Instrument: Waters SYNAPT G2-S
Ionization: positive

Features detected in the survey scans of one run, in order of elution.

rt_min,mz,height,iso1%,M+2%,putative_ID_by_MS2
6.20,318.210,3.8e4,-,-,
6.20,181.086,2.0e4,-,-,
6.20,313.216,1.9e4,-,-,
6.20,525.268,1.6e4,-,-,
6.20,507.257,1.2e4,26,-,
6.20,301.182,1.1e4,-,-,
6.20,291.120,7.2e3,-,-,
6.20,587.243,5.5e3,-,-,
6.20,607.309,5.2e3,-,-,
6.20,560.306,5.1e3,-,-,
6.20,259.132,5.0e3,-,-,
6.20,283.206,4.9e3,-,-,
6.20,255.211,4.1e3,-,-,
6.20,187.149,2.7e3,-,-,
6.20,159.117,2.6e3,-,-,
6.20,479.187,2.5e3,-,-,
6.26,310.202,1.5e6,17,-,
6.26,563.246,2.4e5,27,-,C27H40NaO11+
6.26,347.222,1.1e5,-,-,
6.26,329.211,6.6e4,-,-,C21H29O3+
6.26,288.160,5.5e4,-,-,
6.26,505.240,4.7e4,27,-,
6.26,365.121,2.5e4,-,-,
6.26,271.206,1.7e4,21,-,C19H27O+
6.26,421.110,1.4e4,-,-,
6.26,437.178,1.4e4,24,-,
6.26,253.195,1.0e4,-,-,
6.26,358.259,9.7e3,20,-,
6.26,367.136,9.6e3,-,-,
6.26,121.102,9.4e3,-,-,
6.26,355.263,8.1e3,-,-,
6.26,373.274,7.8e3,-,-,
6.26,299.200,6.3e3,-,-,
6.26,281.137,5.3e3,-,-,
6.26,252.131,5.2e3,-,-,
6.26,317.211,4.8e3,-,-,
6.26,493.167,4.3e3,-,-,
6.26,293.189,3.7e3,-,-,
6.26,335.160,3.1e3,-,-,
6.26,145.102,2.7e3,-,-,
6.26,172.976,2.5e3,-,-,
6.32,300.217,9.4e4,19,-,
6.32,398.253,1.7e4,-,-,
6.32,461.178,1.5e4,-,-,
6.32,237.110,1.2e4,-,-,
6.32,412.284,6.8e3,-,-,
6.32,133.102,4.7e3,-,-,
6.32,395.170,3.8e3,-,-,
6.32,245.153,3.8e3,-,-,
6.32,488.297,3.6e3,-,-,
6.32,151.112,3.4e3,-,-,
6.32,281.173,3.0e3,-,-,
6.32,491.152,2.9e3,-,-,
6.32,289.217,2.6e3,-,-,
6.40,449.142,3.8e4,20,-,
6.40,305.185,1.3e4,20,-,
6.40,233.118,9.6e3,15,-,
6.40,409.149,7.9e3,-,-,
6.40,205.123,5.1e3,-,-,
6.40,293.137,4.6e3,-,-,
6.40,333.243,3.2e3,-,-,
6.46,287.201,4.4e4,-,-,
6.46,356.243,3.3e4,-,-,
6.46,435.199,3.2e4,-,-,
6.46,549.266,1.4e4,35,-,
6.46,413.178,1.1e4,26,-,
6.46,201.164,8.6e3,-,-,
6.46,375.178,6.1e3,-,-,
6.46,425.178,4.4e3,-,-,
6.46,653.350,4.4e3,-,-,
6.46,249.110,3.4e3,-,-,
6.46,533.236,3.1e3,-,-,
6.46,509.272,2.9e3,-,-,
6.46,481.205,2.6e3,-,-,
6.46,265.142,2.5e3,-,-,
6.46,319.152,2.4e3,-,-,
6.55,312.217,2.8e5,-,-,
6.55,467.188,9.3e3,-,-,
6.55,439.194,7.7e3,29,-,
6.55,135.081,6.9e3,-,-,
6.55,535.249,5.4e3,36,-,
6.55,177.091,5.3e3,-,-,
6.55,389.121,5.2e3,-,-,
6.55,191.107,3.6e3,-,-,
6.55,502.264,2.6e3,-,-,
6.61,314.233,2.6e5,17,-,
6.61,451.194,4.1e4,23,-,
6.61,255.159,1.0e4,-,-,
6.61,448.306,6.4e3,-,-,
6.61,491.225,3.9e3,-,-,
6.61,189.164,3.4e3,-,-,
6.61,235.170,3.2e3,-,-,
6.61,407.168,3.0e3,-,-,
6.61,203.180,2.7e3,-,-,
6.61,147.117,2.6e3,-,-,
6.61,217.032,2.6e3,-,-,
6.69,317.136,3.3e4,-,-,
6.69,295.152,2.7e4,-,-,
6.69,430.295,2.2e4,29,-,
6.69,259.133,1.5e4,-,-,
6.69,595.348,1.4e4,41,-,
6.69,277.142,1.3e4,-,-,
6.69,231.138,9.6e3,-,-,
6.69,355.263,7.5e3,36,-,
6.69,204.087,6.9e3,-,-,
6.69,201.055,6.4e3,-,-,
6.69,293.186,5.4e3,-,-,
6.69,138.055,5.0e3,-,-,
6.69,213.147,2.6e3,-,-,
6.69,427.194,2.5e3,-,-,
6.75,358.259,1.8e5,19,-,
6.75,229.126,3.2e4,-,-,
6.75,453.209,2.4e4,-,-,
6.75,589.297,1.1e4,33,-,
6.75,533.271,9.8e3,-,-,
6.75,391.136,9.4e3,-,-,
6.75,199.022,6.6e3,-,-,
6.75,517.203,6.3e3,-,-,
6.75,321.168,5.1e3,-,-,
6.75,490.207,5.1e3,-,-,
6.75,359.183,3.7e3,-,-,
6.81,519.219,1.1e5,-,-,C25H36NaO10+
6.81,535.214,1.0e5,25,-,
6.81,477.211,3.3e4,-,-,
6.81,495.222,1.9e4,28,11,
6.81,179.144,1.5e4,-,-,
6.81,161.133,1.4e4,-,-,
6.81,441.209,1.3e4,23,8,
6.81,137.133,1.2e4,-,-,
6.81,453.173,1.1e4,-,-,
6.81,591.313,1.0e4,34,-,
6.81,301.180,9.8e3,-,-,
6.81,357.279,9.6e3,28,-,
6.81,412.284,8.4e3,-,-,
6.81,319.190,7.4e3,-,-,
6.81,237.148,6.6e3,-,-,
6.81,483.219,5.4e3,27,-,
6.81,301.141,5.4e3,-,-,
6.81,119.086,4.0e3,-,-,
6.81,487.230,3.9e3,-,-,
6.81,303.195,3.5e3,-,-,
6.81,137.097,3.4e3,-,-,
6.81,283.170,3.2e3,-,-,
6.81,135.117,2.9e3,-,-,
6.81,491.260,2.9e3,-,-,
6.89,533.199,5.9e4,-,-,
6.89,317.175,1.8e4,-,-,
6.89,475.194,1.2e4,-,-,
6.89,253.142,7.1e3,-,-,
6.89,427.159,4.5e3,-,-,
6.89,563.283,3.6e3,-,-,
6.89,257.227,3.0e3,-,-,
6.95,415.193,2.8e4,-,-,
6.95,209.117,1.8e4,-,-,
6.95,340.248,1.4e4,-,-,
6.95,409.149,1.3e4,-,-,
6.95,328.248,8.3e3,-,-,
6.95,369.152,7.8e3,-,-,
6.95,651.370,7.6e3,-,-,
6.95,485.234,6.8e3,-,-,
6.95,261.110,6.2e3,14,-,
6.95,251.128,5.8e3,-,-,
6.95,393.151,5.3e3,-,-,
6.95,511.250,4.5e3,-,-,
6.95,291.121,4.2e3,-,-,
6.95,521.272,2.7e3,-,-,
7.03,563.245,9.2e4,-,-,C27H40NaO11+
7.03,165.091,3.3e4,-,-,
7.03,414.299,1.6e4,25,-,
7.03,454.292,1.1e4,-,-,
7.03,255.211,7.3e3,-,-,
7.03,555.308,5.9e3,-,-,
7.03,437.214,4.9e3,-,-,
7.03,384.274,2.8e3,-,-,
7.03,631.344,2.7e3,-,-,
7.03,511.227,2.5e3,-,-,
7.03,273.221,2.4e3,-,-,
7.09,368.188,2.1e4,22,-,
7.09,479.224,8.5e3,-,-,
7.09,463.193,7.7e3,-,-,
7.09,287.162,2.6e3,-,-,
7.17,342.264,5.3e4,21,-,
7.17,250.178,3.1e3,-,-,
7.23,470.287,2.2e4,-,-,C26H41NNaO5+
7.23,205.122,1.3e4,-,-,
7.23,491.260,3.9e3,-,-,
7.23,189.128,3.1e3,-,-,
7.29,315.120,1.2e5,-,-,
7.29,235.133,1.1e4,-,-,
7.29,275.127,6.3e3,-,-,
7.37,359.183,6.9e4,-,-,
7.37,368.280,2.4e4,-,-,
7.37,301.180,2.0e4,-,-,
7.37,319.190,2.0e4,-,-,
7.37,465.209,1.6e4,-,-,
7.37,240.232,6.7e3,-,-,
7.37,249.185,4.7e3,-,-,
7.37,203.107,4.4e3,-,-,
7.37,289.177,4.3e3,19,-,
7.37,395.168,3.2e3,-,-,
